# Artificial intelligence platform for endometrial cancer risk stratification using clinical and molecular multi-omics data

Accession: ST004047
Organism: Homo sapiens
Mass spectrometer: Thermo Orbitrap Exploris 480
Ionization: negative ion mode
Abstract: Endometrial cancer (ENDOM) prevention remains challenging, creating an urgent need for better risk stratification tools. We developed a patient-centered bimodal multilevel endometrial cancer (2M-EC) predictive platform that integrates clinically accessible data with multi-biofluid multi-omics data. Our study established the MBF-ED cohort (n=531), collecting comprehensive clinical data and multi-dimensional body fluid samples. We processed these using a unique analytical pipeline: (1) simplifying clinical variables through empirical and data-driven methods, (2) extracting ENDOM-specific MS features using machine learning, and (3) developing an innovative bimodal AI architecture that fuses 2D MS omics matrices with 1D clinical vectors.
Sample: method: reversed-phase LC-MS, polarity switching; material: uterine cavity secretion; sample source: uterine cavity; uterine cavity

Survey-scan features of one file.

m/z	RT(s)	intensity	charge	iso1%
83.025	306	1.2e6	-	-
981.502	306	1.1e6	3	142
1000.509	306	1.0e6	3	126
233.079	306	1.0e6	-	-
353.055	306	9.6e5	-	-
441.075	306	8.6e5	-	-
340.065	306	5.7e5	-	-
533.164	306	5.6e5	-	-
435.058	306	5.4e5	-	-
335.028	306	5.0e5	-	-
555.301	306	5.0e5	-	-
555.146	306	4.8e5	-	-
561.223	306	4.6e5	-	-
192.067	306	1.8e6	1	18
884.947	306	1.6e6	2	82
977.531	306	1.2e6	1	59
775.314	306	1.0e6	2	97
148.077	306	7.2e5	-	-
274.070	306	4.7e5	-	-
115.921	307	2.0e6	-	-
101.061	307	1.8e6	-	-
485.166	307	1.2e6	1	25
488.262	307	5.4e5	2	41
617.268	307	5.2e5	-	-
511.256	307	4.6e5	-	-
389.135	307	4.3e5	-	-
197.082	308	1.2e6	-	-
261.134	308	1.0e6	-	-
914.776	308	7.4e5	3	117
241.073	308	9.4e5	-	-
190.087	308	8.0e5	-	-
234.077	308	5.9e5	-	-
853.411	308	5.0e5	3	101
1054.861	308	4.7e5	3	128
79.957	308	4.7e5	-	-
107.050	309	1.9e6	-	-
121.029	309	1.9e6	-	-
444.177	309	6.9e5	-	-
317.114	310	1.5e6	1	13
518.233	310	1.5e6	2	57
599.341	310	7.1e5	-	-
1037.473	310	6.6e5	1	70
646.778	310	6.4e5	2	64
284.094	310	5.7e5	-	-
553.299	310	5.6e5	-	-
321.086	310	5.5e5	-	-
202.090	310	5.3e5	-	-
908.146	310	4.4e5	-	-
238.072	310	3.7e6	1	12
273.124	310	1.9e6	1	19
565.246	310	5.1e5	-	-
297.134	311	2.9e6	1	17
115.921	311	2.2e6	-	-
254.067	311	9.7e5	-	-
210.077	311	8.1e5	-	-
200.129	311	7.7e5	-	-
986.487	311	6.1e5	-	-
225.062	311	5.8e5	-	-
730.414	312	5.9e5	1	57
672.295	312	4.9e5	-	-
369.155	312	3.4e6	1	23
315.135	312	1.8e6	-	-
381.107	312	1.8e6	1	21
403.089	312	7.4e5	-	-
391.138	312	6.1e5	-	-
80.965	312	5.7e5	-	-
446.100	312	4.9e5	-	-
144.045	313	4.2e6	1	10
971.987	313	2.8e6	2	109
79.957	313	2.6e6	-	-
377.031	313	2.0e6	-	-
397.003	313	1.9e6	-	-
124.007	313	1.4e6	-	-
269.010	313	1.1e6	-	-
249.038	313	1.0e6	-	-
982.978	313	9.2e5	2	77
83.014	313	8.4e5	-	-
357.059	313	6.3e5	-	-
682.788	313	5.3e5	-	-
252.012	314	4.7e6	1	10
167.035	314	4.3e6	1	9
321.136	314	1.4e6	-	-
188.007	314	1.4e6	-	-
814.446	314	8.7e5	1	41
123.045	314	7.3e5	-	-
998.993	314	7.2e5	2	131
327.265	314	6.4e5	-	-
354.203	314	6.2e5	-	-
375.120	314	5.6e5	-	-
716.362	314	5.1e5	-	-
115.921	314	2.1e6	-	-
604.836	314	2.0e6	2	66
682.320	314	1.4e6	2	45
690.802	314	1.3e6	2	96
692.304	314	1.2e6	1	57
618.267	314	7.9e5	2	75
460.686	315	8.8e5	-	-
101.061	316	3.3e6	-	-
122.033	316	2.6e6	-	-
621.847	316	4.9e5	-	-
310.018	316	4.8e5	-	-
100.934	316	3.5e6	-	-
112.986	316	2.5e6	-	-
159.056	316	5.6e5	-	-
802.876	316	5.1e5	-	-
631.836	316	5.1e5	2	53
711.298	316	5.0e5	2	84
182.989	317	1.8e6	-	-
165.041	317	1.4e6	-	-
83.025	317	1.2e6	-	-
504.283	317	1.2e6	1	27
881.409	317	4.6e5	-	-
571.264	318	2.7e6	2	73
297.134	318	1.3e6	1	18
582.255	318	5.8e5	2	48
996.460	318	1.1e6	2	107
464.217	318	1.0e6	2	47
843.418	318	9.6e5	2	68
802.375	318	8.1e5	1	26
929.440	318	7.1e5	1	37
204.012	319	1.5e6	1	9
696.771	319	1.3e6	2	77
248.002	319	1.3e6	-	-
543.281	319	8.4e5	-	-
117.929	319	7.5e5	-	-
269.984	319	7.5e5	-	-
345.228	319	6.3e5	-	-
917.426	320	1.2e6	2	94
330.092	320	9.0e5	-	-
552.283	320	7.4e5	1	30
516.156	320	5.8e5	-	-
940.784	320	5.5e5	3	96
233.038	320	4.6e5	-	-
174.056	320	1.7e6	1	13
256.059	320	6.5e5	-	-
130.066	320	6.4e5	-	-
997.821	320	5.7e5	3	96
719.853	321	8.5e5	2	96
801.874	321	7.4e5	-	-
279.019	322	2.2e6	1	13
101.061	322	1.7e6	-	-
124.007	322	1.4e6	-	-
248.133	322	7.0e5	-	-
341.034	322	4.3e5	-	-
206.007	322	3.5e6	1	12
231.124	322	1.7e6	1	12
83.025	322	1.4e6	-	-
263.041	322	7.4e5	1	20
1056.505	322	7.4e5	2	100
285.036	322	5.6e5	-	-
360.239	322	4.9e5	-	-
287.197	322	4.8e5	-	-
361.022	322	4.4e5	-	-
521.730	323	1.3e6	2	55
875.942	323	1.2e6	2	113
178.988	323	1.1e6	-	-
1160.955	323	8.2e5	3	163
539.249	323	6.7e5	-	-
285.124	323	5.4e5	-	-
845.388	323	4.7e5	2	104
541.265	324	4.3e6	1	34
89.024	324	4.3e6	-	-
159.056	324	2.2e6	1	8
357.109	324	7.6e5	-	-
189.017	324	6.9e5	-	-
333.007	324	6.8e5	-	-
157.087	324	6.3e5	-	-
367.039	324	6.1e5	-	-
356.125	324	5.2e5	-	-
768.904	324	1.2e6	2	76
103.040	324	1.1e6	-	-
243.124	324	1.0e6	1	17
269.130	324	8.7e5	-	-
353.112	324	7.3e5	-	-
231.114	324	6.4e5	-	-
287.140	324	4.3e5	-	-
315.175	325	1.9e6	1	13
151.040	325	1.7e6	-	-
375.120	326	2.3e6	1	18
514.183	326	1.8e6	1	23
555.277	326	8.4e5	2	57
698.409	326	5.6e5	1	29
756.322	326	5.6e5	2	84
245.139	326	1.3e6	-	-
269.150	326	1.3e6	1	12
209.079	327	4.1e6	1	10
662.350	327	1.9e6	2	67
125.097	327	1.3e6	-	-
291.082	327	5.8e5	-	-
439.161	327	4.9e5	-	-
617.737	328	1.3e6	2	75
321.085	328	1.1e6	1	20
213.113	328	5.8e5	-	-
277.096	328	4.4e5	-	-
1146.620	328	4.4e5	2	112
318.078	328	4.3e5	-	-
158.061	328	7.1e5	-	-
1079.053	328	7.1e5	1	82
1090.547	328	4.4e5	-	-
374.118	329	1.3e6	-	-
223.028	329	8.1e5	-	-
296.141	329	7.9e5	1	26
642.296	329	5.5e5	-	-
134.061	330	3.4e6	1	8
178.051	330	2.6e6	1	11
315.098	330	1.2e6	-	-
1006.048	330	8.3e5	2	116
314.056	330	6.7e5	2	35
263.028	330	5.1e5	-	-
294.113	330	4.8e5	2	40
146.966	330	3.8e6	-	-
183.005	330	1.2e6	-	-
183.103	330	5.0e5	-	-
345.145	331	1.5e6	1	23
868.056	331	1.1e6	3	115
101.061	331	7.5e5	-	-
307.048	331	6.5e5	-	-
138.020	332	1.7e6	-	-
143.108	332	1.6e6	-	-
514.183	332	1.5e6	1	30
416.128	332	1.4e6	1	25
438.110	332	8.0e5	-	-
173.118	332	7.5e5	-	-
575.239	332	6.5e5	1	29
145.087	333	2.0e6	-	-
201.067	333	1.8e6	1	16
433.114	333	7.6e5	1	18
691.357	333	4.4e5	2	84
375.120	334	2.9e6	1	17
314.103	334	1.2e6	-	-
397.102	334	6.0e5	-	-
464.183	334	4.3e5	1	33
385.665	334	4.3e5	2	56
269.130	334	2.1e6	1	18
231.114	334	1.9e6	1	16
353.112	334	1.6e6	1	19
416.107	334	1.3e6	1	19
287.140	334	1.1e6	1	17
194.046	334	7.8e5	-	-
413.134	334	7.7e5	-	-
335.101	334	5.6e5	-	-
299.964	334	4.6e5	-	-
96.960	335	1.9e6	-	-
226.018	335	9.7e5	-	-
357.109	336	1.2e6	1	19
840.426	336	4.5e5	2	146
204.012	336	2.0e6	1	10
385.169	337	2.6e6	1	20
159.056	337	1.9e6	1	10
389.091	337	7.8e5	1	19
451.137	337	7.6e5	-	-
214.145	338	2.4e6	1	11
525.270	338	1.3e6	1	32
482.197	338	8.1e5	1	24
150.002	338	4.8e5	-	-
624.744	338	4.5e5	2	49
100.934	338	4.5e6	-	-
146.966	338	4.3e6	-	-
329.176	338	3.6e6	1	21
178.051	338	2.9e6	1	10
134.061	338	2.5e6	1	10
345.146	338	2.2e6	1	22
283.119	338	1.4e6	1	17
422.182	338	9.1e5	1	32
578.272	338	8.6e5	2	58
333.041	338	5.9e5	2	26
1106.040	338	5.8e5	2	115
301.181	338	5.5e5	-	-
253.106	338	5.4e5	-	-
263.029	338	5.1e5	-	-
187.088	338	4.8e5	-	-
331.540	338	4.7e5	-	-
367.128	338	4.3e5	-	-
162.056	339	2.5e6	1	11
416.128	339	1.7e6	1	25
199.098	339	1.2e6	-	-
438.111	339	9.9e5	1	31
372.139	339	4.9e5	-	-
334.043	339	4.9e5	2	24
411.131	340	8.1e5	2	40
245.013	340	7.5e5	-	-
332.040	340	4.8e5	-	-
335.101	340	7.0e5	1	20
329.114	340	5.2e5	-	-
369.156	340	5.0e5	-	-
130.066	341	5.7e5	-	-
314.104	342	1.2e6	-	-
283.109	342	6.5e5	-	-
100.934	342	4.5e6	-	-
242.989	342	1.0e6	-	-
119.050	342	9.2e5	-	-
389.135	342	7.4e5	-	-
116.929	343	4.5e6	-	-
331.192	343	2.5e6	1	21
421.223	343	1.0e6	1	29
185.118	343	7.8e5	-	-
424.198	343	7.1e5	-	-
225.113	343	4.3e5	-	-
481.244	344	1.8e6	1	28
355.260	344	1.0e6	-	-
231.114	344	8.3e5	1	14
353.112	344	7.0e5	-	-
416.108	344	5.6e5	-	-
997.957	344	5.0e5	2	104
413.134	344	4.8e5	-	-
927.997	345	2.2e6	2	89
383.161	345	1.7e6	1	23
427.150	345	6.8e5	1	22
938.988	345	4.4e5	2	97
411.193	346	7.8e5	1	21
351.172	346	7.5e5	1	21
223.028	346	7.3e5	-	-
345.146	346	2.1e6	1	19
241.098	346	1.5e6	1	15
213.067	346	5.4e5	-	-
414.168	346	4.7e5	-	-
116.929	347	4.7e6	-	-
96.960	347	1.7e6	-	-
270.075	347	8.6e5	-	-
1053.003	347	8.1e5	2	101
255.171	347	7.1e5	-	-
210.054	347	5.7e5	-	-
341.245	348	1.1e6	1	16
217.017	348	5.0e5	-	-
115.921	348	3.2e6	-	-
688.378	348	1.2e6	-	-
174.002	348	7.2e5	-	-
227.028	348	4.4e5	-	-
645.256	349	8.2e5	1	41
389.135	349	6.8e5	1	21
83.025	350	2.0e6	-	-
217.098	350	5.1e5	-	-
679.261	350	4.9e5	1	35
253.135	351	1.7e6	1	21
227.129	351	1.1e6	1	14
962.439	351	9.0e5	2	109
522.257	351	4.5e5	2	50
96.960	352	1.7e6	-	-
115.076	352	8.3e5	-	-
159.103	353	2.4e6	1	13
103.040	353	8.8e5	-	-
241.106	353	7.8e5	-	-
269.103	353	5.2e5	-	-
244.080	353	4.5e5	-	-
89.024	353	3.7e6	-	-
229.098	353	1.9e6	1	16
223.095	353	8.7e5	-	-
782.417	353	4.7e5	2	112
329.114	353	4.6e5	-	-
201.113	354	4.5e6	1	11
149.061	354	1.2e6	-	-
674.324	354	6.0e5	2	77
213.113	355	1.1e6	-	-
157.087	355	7.9e5	-	-
345.145	356	1.6e6	1	19
241.098	356	1.3e6	-	-
115.076	357	1.8e6	-	-
527.213	357	1.1e6	1	24
631.241	357	5.6e5	-	-
286.000	357	4.5e5	-	-
269.139	357	4.3e5	-	-
647.235	358	8.4e5	1	33
653.282	358	7.8e5	2	74
541.265	359	1.1e6	1	37
169.123	359	1.5e6	1	10
187.134	359	9.2e5	-	-
103.040	359	9.1e5	-	-
135.045	359	7.6e5	-	-
116.928	360	4.3e6	-	-
459.141	360	2.2e6	1	23
83.025	360	1.9e6	-	-
315.099	360	8.8e5	1	21
211.061	360	5.3e5	-	-
415.151	360	5.3e5	1	25
269.130	361	1.4e6	-	-
254.106	361	1.2e6	-	-
250.142	361	1.1e6	-	-
376.115	361	9.5e5	1	18
341.244	361	5.1e5	-	-
526.183	361	4.8e5	1	54
115.921	362	3.2e6	-	-
435.199	362	1.4e6	2	55
227.028	362	1.1e6	-	-
271.018	362	1.0e6	-	-
293.000	362	6.0e5	-	-
217.098	363	4.7e5	-	-
629.225	363	1.1e6	1	39
171.103	364	3.9e6	1	10
173.118	365	1.2e6	-	-
89.024	365	4.0e6	-	-
208.061	365	3.7e6	1	13
201.026	365	3.2e6	-	-
253.135	365	2.4e6	-	-
96.960	365	2.3e6	-	-
353.033	365	1.2e6	-	-
157.087	365	1.2e6	-	-
360.196	365	9.9e5	-	-
333.185	365	9.4e5	-	-
239.129	365	5.9e5	-	-
192.066	366	3.5e6	1	12
